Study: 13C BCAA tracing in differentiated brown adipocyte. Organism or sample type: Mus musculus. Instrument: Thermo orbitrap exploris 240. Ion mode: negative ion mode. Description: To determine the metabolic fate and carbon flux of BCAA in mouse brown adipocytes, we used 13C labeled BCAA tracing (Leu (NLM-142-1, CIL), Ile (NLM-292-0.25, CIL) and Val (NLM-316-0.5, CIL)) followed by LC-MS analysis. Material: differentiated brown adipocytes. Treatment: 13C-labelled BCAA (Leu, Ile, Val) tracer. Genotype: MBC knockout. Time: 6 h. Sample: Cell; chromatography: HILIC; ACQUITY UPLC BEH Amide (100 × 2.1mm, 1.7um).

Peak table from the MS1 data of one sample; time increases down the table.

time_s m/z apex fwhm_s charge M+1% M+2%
486 310.9299 6.8e5 5 - - -
486 78.9590 4.9e5 9 - - -
486 207.0421 3.8e5 30 - - -
486 310.9576 3.3e5 3 - - -
486 121.0885 2.4e5 8 - - -
486 214.9419 2.1e5 5 - - -
486 254.9004 2.1e5 4 - - -
486 176.9570 2.0e5 6 - - -
486 258.9602 1.8e5 6 - - -
486 261.0729 1.7e5 3 - - -
486 328.9404 8.2e4 7 - - -
486 274.9341 7.6e4 7 - - -
486 288.0839 7.0e4 5 - - -
487 338.0666 2.5e5 3 - - -
487 362.0502 8.3e4 4 - - -
487 196.9761 5.0e5 4 - - -
487 247.0572 1.6e5 3 - - -
487 194.0297 1.2e5 3 - - -
489 577.0117 9.3e4 2 - - -
489 158.9934 7.1e4 3 - - -
490 412.0682 1.1e5 2 - - -
490 282.9578 8.8e4 20 - - -
491 402.9945 1.4e5 4 - - -
491 202.0826 1.1e5 5 - - -
492 173.0091 1.3e5 30 - - -
492 441.0329 1.0e5 5 - - -
492 189.0042 8.9e4 5 - - -
492 184.0016 7.8e4 6 - - -
492 218.9466 7.1e4 4 - - -
492 292.9947 7.0e4 5 - - -
492 140.0118 2.4e5 3 - - -
492 195.0332 7.1e4 27 - - -
493 222.0149 1.7e5 8 - - -
493 304.0181 7.6e4 8 - - -
493 610.1132 6.7e4 4 - - -
494 178.9727 2.2e5 37 - - -
494 260.9759 1.3e5 19 - - -
495 96.9696 6.1e5 20 - - -
496 259.0225 2.0e5 3 - - -
496 469.0269 7.2e4 2 - - -
496 155.0018 1.0e6 4 - - -
496 112.9856 6.5e5 5 - - -
496 292.9471 5.0e5 3 - - -
496 601.0095 2.6e5 3 - - -
496 184.9857 1.6e5 17 - - -
496 376.0296 8.1e4 2 - - -
497 121.0885 2.5e5 13 - - -
497 425.0804 8.2e4 7 - - -
500 112.9856 6.5e5 4 - - -
500 527.9707 4.6e5 4 1 11 -
500 119.0350 4.1e5 10 - - -
500 587.9793 2.9e5 3 1 20 11
500 549.9527 1.4e5 4 - - -
500 609.9612 1.1e5 4 1 20 -
500 293.4861 9.2e4 3 - - -
501 234.9415 7.4e5 4 - - -
501 111.0088 2.7e5 26 - - -
501 312.9190 2.0e5 3 - - -
501 422.0873 1.1e5 2 - - -
501 263.4754 1.1e5 3 - - -
501 305.0451 7.2e4 31 - - -
501 202.0726 6.8e4 27 - - -
501 136.9645 5.5e5 13 - - -
501 134.0176 2.2e5 21 - - -
502 400.9555 6.8e4 3 - - -
503 521.9835 1.4e5 5 - - -
503 134.0472 1.1e5 122 - - -
503 235.9916 7.9e4 25 - - -
504 313.9240 1.8e5 4 - - -
505 611.1449 7.4e5 4 1 28 16
505 305.0689 2.3e5 4 - - -
505 667.0649 9.2e4 3 - - -
506 482.9613 5.2e5 3 1 12 -
506 372.9605 3.4e5 4 - - -
506 520.9995 3.3e5 4 - - -
506 236.9880 3.1e5 31 1 8 -
506 502.9889 2.2e5 4 - - -
506 503.9728 2.0e5 4 - - -
506 314.9655 2.0e5 15 - - -
506 633.1271 1.7e5 4 - - -
506 504.9432 9.0e4 4 - - -
506 542.9814 7.9e4 4 - - -
506 191.0143 7.0e4 12 - - -
506 394.9425 7.0e4 3 - - -
506 143.9157 6.4e4 17 - - -
506 195.9058 7.1e5 23 - - -
506 242.0800 5.6e5 9 1 8 -
506 96.9601 3.4e5 10 - - -
506 294.9936 2.7e5 16 - - -
506 372.9704 2.6e5 15 1 10 14
506 168.0431 2.0e5 10 - - -
506 196.8949 1.3e5 14 - - -
506 373.9445 1.2e5 2 - - -
506 191.0255 8.2e4 11 - - -
506 254.9005 7.7e4 10 - - -
506 371.9740 7.1e4 10 - - -
506 174.9374 6.6e4 8 - - -
507 298.9130 3.4e5 3 - - -
507 316.9235 2.0e5 4 - - -
507 518.9839 1.2e5 10 - - -
507 270.9255 9.0e4 10 - - -
507 372.9128 8.8e4 3 - - -
507 293.9973 8.4e4 15 - - -
507 262.9532 7.0e4 16 - - -
508 96.9696 5.5e5 7 - - -
509 497.9723 1.0e5 5 - - -
509 481.9772 9.9e4 3 - - -
509 479.9616 7.4e4 6 - - -
510 174.9469 3.6e5 18 - - -
510 252.9243 3.3e5 13 - - -
510 323.9893 1.5e5 4 - - -
510 234.9137 1.4e5 12 - - -
510 330.9018 1.3e5 12 1 18 16
510 274.8802 9.8e4 25 1 21 -
510 273.8908 7.2e4 16 - - -
510 346.9335 7.2e4 4 - - -
510 537.9786 6.9e4 4 - - -
510 270.8888 6.3e4 30 - - -
511 310.9299 5.1e5 16 - - -
511 314.9080 4.9e5 5 - - -
511 388.9067 2.7e5 5 1 14 9
511 338.9883 2.3e5 7 - - -
511 176.9359 1.2e5 4 - - -
511 322.9577 1.2e5 4 - - -
511 336.8900 1.0e5 4 - - -
511 353.9993 1.0e5 5 - - -
511 336.8775 1.0e5 3 - - -
511 312.8912 9.5e4 11 - - -
511 348.9115 7.6e4 12 - - -
512 273.8832 2.6e5 24 1 10 8
513 196.9045 7.5e4 26 - - -
514 195.9058 8.7e5 11 1 9 3
514 192.9114 2.7e5 22 - - -
514 254.8821 1.7e5 29 - - -
515 173.9574 1.9e5 5 - - -
515 196.9028 1.3e5 100 - - -
515 116.9286 5.7e5 35 - - -
516 121.0885 2.2e5 14 - - -
517 270.0032 8.4e4 37 - - -
519 202.0826 9.7e4 4 - - -
522 154.9474 5.3e5 9 - - -
523 255.1076 8.3e5 6 1 9 -
523 154.0622 2.6e5 21 1 6 -
523 337.1108 2.2e5 6 1 16 -
523 369.1976 1.6e5 3 - - -
523 347.2156 1.1e5 4 - - -
523 271.0815 1.0e5 4 - - -
523 131.0827 9.6e4 5 - - -
523 293.0634 9.0e4 6 - - -
523 419.1135 7.0e4 7 - - -
523 451.2010 6.6e4 3 - - -
523 315.1163 6.4e4 6 - - -
524 112.9856 6.9e5 29 - - -
524 279.0003 6.3e4 35 - - -
524 119.0350 4.1e5 35 - - -
526 201.0255 6.2e5 51 - - -
526 172.9609 7.7e4 7 1 22 -
528 136.1075 2.0e5 80 - - -
529 145.0983 9.4e5 2 1 7 -
529 319.0636 7.6e5 5 1 5 7
529 196.9943 4.5e5 7 - - -
529 227.1014 4.1e5 7 1 7 -
529 309.1047 1.2e5 5 - - -
529 146.9660 1.0e5 8 - - -
529 287.1100 9.1e4 6 - - -
529 154.9474 6.2e5 8 - - -
529 278.0006 5.3e5 78 - - -
529 174.9547 3.4e5 15 - - -
529 166.9837 3.0e5 16 - - -
529 397.0406 7.4e4 5 - - -
529 313.1859 6.9e4 3 - - -
530 179.0381 2.0e5 42 - - -
531 112.9856 7.5e5 7 - - -
531 201.0255 6.2e5 5 - - -
533 121.0885 2.3e5 9 - - -
534 116.9286 6.2e5 5 - - -
534 192.9114 1.9e5 14 - - -
535 355.9774 1.4e5 76 - - -
535 304.1880 6.9e4 3 - - -
536 201.0255 7.3e5 6 - - -
536 154.9474 6.3e5 7 - - -
537 195.9058 6.1e5 6 - - -
538 116.9286 6.4e5 21 - - -
538 112.9856 7.2e5 17 - - -
538 166.9837 3.1e5 8 - - -
538 247.9900 1.9e5 80 - - -
538 117.9287 7.6e4 99 - - -
539 217.0030 4.8e5 23 - - -
542 154.9474 6.0e5 3 - - -
542 101.0244 2.5e5 5 - - -
542 305.0233 1.2e5 87 - - -
543 192.9114 2.1e5 16 - - -
543 166.9837 3.3e5 5 - - -
544 195.9058 6.4e5 7 - - -
544 119.0350 4.0e5 8 - - -
544 223.0200 2.3e5 96 - - -
546 94.9806 2.3e5 51 - - -
547 179.0381 2.0e5 18 - - -
552 179.0381 2.2e5 4 - - -
552 161.0455 2.1e5 61 - - -
553 196.9943 4.3e5 21 - - -
556 116.9286 5.6e5 21 - - -
557 121.0885 2.0e5 57 - - -
557 179.0561 1.6e5 59 - - -
557 126.9051 1.6e5 105 - - -
557 325.9675 7.5e4 76 - - -
558 201.0255 7.7e5 23 - - -
560 174.9550 3.8e5 4 - - -
563 94.9806 2.4e5 12 - - -
567 133.0143 6.9e5 17 - - -
567 283.0287 3.0e5 73 - - -
567 281.1508 6.6e4 88 - - -
569 196.9943 4.7e5 16 - - -
569 94.9806 2.5e5 14 - - -
569 179.0381 2.1e5 16 - - -
569 350.8600 2.1e5 73 - - -
569 202.0729 6.7e4 26 - - -
570 192.9114 2.1e5 21 - - -
570 195.9058 6.5e5 40 - - -
571 201.0255 8.2e5 14 - - -
571 365.0312 1.4e5 66 - - -
571 90.0277 1.2e5 199 - - -
572 447.0346 7.0e4 64 - - -
573 154.9474 7.5e5 31 - - -
573 364.8888 9.9e4 57 - - -
575 75.0088 2.5e5 11 - - -
575 135.9451 1.4e5 47 - - -
575 154.9474 7.7e5 3 - - -
575 166.9837 3.9e5 45 - - -
575 227.0049 2.6e5 86 - - -
575 315.9280 1.8e5 80 - - -
576 116.9286 5.4e5 8 - - -
576 244.9611 7.9e4 77 - - -
577 196.9943 5.0e5 7 1 5 9
577 236.9531 3.8e5 103 - - -
578 201.0255 8.2e5 11 1 13 15
578 174.9547 4.7e5 32 - - -
578 192.9114 2.1e5 29 - - -
578 234.9215 1.2e5 74 - - -
578 202.0729 6.6e4 30 - - -
579 172.9625 6.7e4 11 - - -
580 287.9117 7.5e4 52 - - -
580 154.9474 7.4e5 11 - - -
584 75.0087 2.2e5 21 - - -
584 299.0064 1.6e5 86 1 12 -
584 116.9286 4.9e5 12 - - -
584 196.9943 4.6e5 13 - - -
585 119.0350 4.6e5 41 - - -
586 179.0381 2.3e5 20 - - -
587 233.9787 1.3e5 83 - - -
587 174.9924 9.6e4 126 - - -
587 381.0092 9.0e4 66 - - -
587 683.2678 8.4e4 11 1 33 -
588 201.0255 7.9e5 7 - - -
588 391.9079 2.7e5 67 - - -
589 314.9308 2.8e5 82 - - -
589 133.0143 5.8e5 13 - - -
589 217.0030 5.0e5 35 - - -
589 114.9363 1.0e5 66 - - -
589 295.9205 9.5e4 78 - - -
590 173.9575 6.6e5 85 1 14 2
590 119.0350 4.7e5 5 - - -
590 155.9470 9.7e4 81 - - -
590 392.9074 6.8e4 67 - - -
591 233.9243 1.7e5 76 - - -
592 101.0244 2.2e5 20 - - -
592 292.9460 1.9e5 81 - - -
593 112.9856 7.9e5 48 - - -
593 154.9474 7.7e5 16 - - -
593 166.9837 3.8e5 7 - - -
593 123.9021 9.2e4 64 - - -
593 237.9502 1.5e5 86 - - -
594 126.9051 1.8e5 31 - - -
594 78.9188 1.0e5 77 - - -
594 171.1027 7.5e4 122 - - -
595 310.9022 5.5e5 62 - - -
595 119.0350 4.6e5 6 - - -
595 286.9121 4.4e5 63 - - -
595 288.9091 1.9e5 64 - - -
595 311.9017 1.2e5 59 - - -
595 80.9168 1.1e5 79 - - -
595 156.9908 1.0e5 171 - - -
595 330.8616 8.5e4 53 - - -
595 184.0285 8.5e4 88 - - -
596 292.8916 2.1e5 64 - - -
596 370.8683 1.1e5 57 1 25 -
596 312.8991 7.4e4 58 - - -
597 254.8820 2.5e5 63 - - -
597 336.9644 1.0e5 65 - - -
597 332.8596 8.4e4 48 - - -
597 304.9280 7.3e4 61 - - -
598 235.1816 2.6e5 12 1 17 -
598 254.9611 2.6e5 68 - - -
598 252.8842 2.3e5 48 - - -
598 191.0197 3.5e5 11 1 15 -
599 210.9316 9.1e5 21 - - -
599 209.9342 2.2e5 18 1 14 38
599 250.9816 1.7e5 70 - - -
599 416.0217 1.0e5 239 - - -
600 162.9559 1.6e5 18 - - -
601 135.9451 4.4e5 4 1 3 -
601 474.8425 2.2e5 15 1 35 22
601 184.9379 1.2e5 111 - - -
601 348.9342 1.0e5 17 - - -
601 500.9046 6.4e4 21 - - -
602 414.8755 2.6e5 17 1 28 16
602 394.9740 1.9e5 17 1 11 43
602 96.9601 8.3e4 24 - - -
603 396.8647 1.3e5 19 1 30 -
603 252.9243 1.3e5 16 - - -
603 179.0381 2.8e5 11 - - -
603 413.8792 8.2e4 15 - - -
605 340.9235 1.9e5 27 - - -
606 181.0094 1.2e5 20 - - -
606 143.9915 6.6e4 34 - - -
610 335.9023 2.8e5 28 - - -
611 418.9012 2.3e5 25 - - -
611 360.9343 1.0e5 28 1 23 -
613 417.9047 7.9e4 33 - - -
613 89.0244 6.6e5 12 - - -
614 94.9806 8.7e5 11 - - -
617 440.8720 1.2e5 28 1 36 -
618 278.9284 6.9e4 32 - - -
619 275.9354 1.7e5 35 - - -
619 277.9314 1.2e5 33 1 12 -
620 343.8981 1.2e5 21 1 21 -
620 439.8756 7.8e4 27 - - -
621 146.9660 4.6e5 9 - - -
622 276.9317 6.6e5 37 - - -
623 379.9086 1.3e5 26 - - -
623 404.9414 7.5e4 29 - - -
623 380.9049 2.3e5 26 1 27 15
627 241.0013 1.2e5 32 - - -
627 341.9236 8.7e4 20 - - -
627 382.9375 7.5e4 10 - - -
627 381.9739 6.8e4 16 - - -
628 339.9267 8.7e5 13 - - -
628 146.9660 8.1e5 7 - - -
628 338.9304 2.4e5 13 - - -
628 279.9606 1.3e5 14 - - -
628 212.0751 8.3e4 83 - - -
628 303.9970 3.6e5 11 - - -
628 356.9410 3.0e5 11 - - -
628 383.9338 1.7e5 10 1 19 12
628 303.0007 8.5e4 10 - - -
628 484.8791 6.8e4 18 1 34 -
628 407.9702 6.3e4 8 - - -
629 330.9191 1.5e5 43 1 29 -
629 198.9544 1.4e5 42 - - -
630 258.9211 3.3e5 41 - - -
631 300.9681 3.7e5 42 - - -
631 257.9248 9.8e4 39 - - -
631 299.9718 9.5e4 38 - - -
631 222.9907 7.7e4 28 - - -
631 94.9783 7.6e4 7 - - -
632 91.0401 9.2e5 21 - - -
632 89.0244 7.6e5 51 - - -
632 179.0381 3.6e5 27 - - -
632 202.0829 1.1e5 6 - - -
633 71.0139 1.0e5 27 - - -
633 132.9963 8.5e4 49 - - -
636 159.0094 1.4e5 16 - - -
637 154.9474 5.2e5 10 - - -
638 94.0047 2.1e5 13 - - -
641 182.9886 2.6e5 24 - - -
642 179.9890 6.2e5 26 - - -
642 151.0612 4.3e5 5 - - -
642 121.0295 4.1e5 11 - - -
642 179.0381 3.2e5 7 - - -
642 135.0452 1.4e5 61 - - -
644 137.9406 7.6e5 21 1 4 -
645 96.9698 5.2e5 18 - - -
645 98.9668 1.7e5 41 - - -
646 202.0836 7.5e4 11 - - -
647 154.9474 5.4e5 11 - - -
647 96.9774 4.9e5 21 - - -
647 151.0612 4.3e5 12 - - -
647 202.0726 6.8e4 31 - - -
649 85.0295 2.7e5 76 - - -
649 174.9550 2.5e5 6 - - -
650 137.9406 6.7e5 19 - - -
652 95.9802 8.0e5 25 - - -
653 156.0014 1.8e5 29 - - -
653 134.9732 1.8e5 24 - - -
654 94.9787 1.5e5 21 - - -
655 182.9886 2.7e5 16 - - -
655 174.9550 2.7e5 3 - - -
656 154.9474 5.9e5 12 - - -
656 179.0381 3.4e5 11 - - -
660 96.9774 5.5e5 4 - - -
662 179.0381 3.4e5 6 - - -
662 134.9732 2.3e5 8 - - -
663 176.9837 1.5e5 34 - - -
663 156.9985 1.4e5 40 - - -
664 182.9886 2.7e5 9 - - -
667 146.9660 7.1e5 3 - - -
667 179.0381 3.6e5 7 - - -
667 73.0295 3.5e5 20 - - -
668 151.0612 4.3e5 14 - - -
670 95.9802 8.0e5 63 - - -
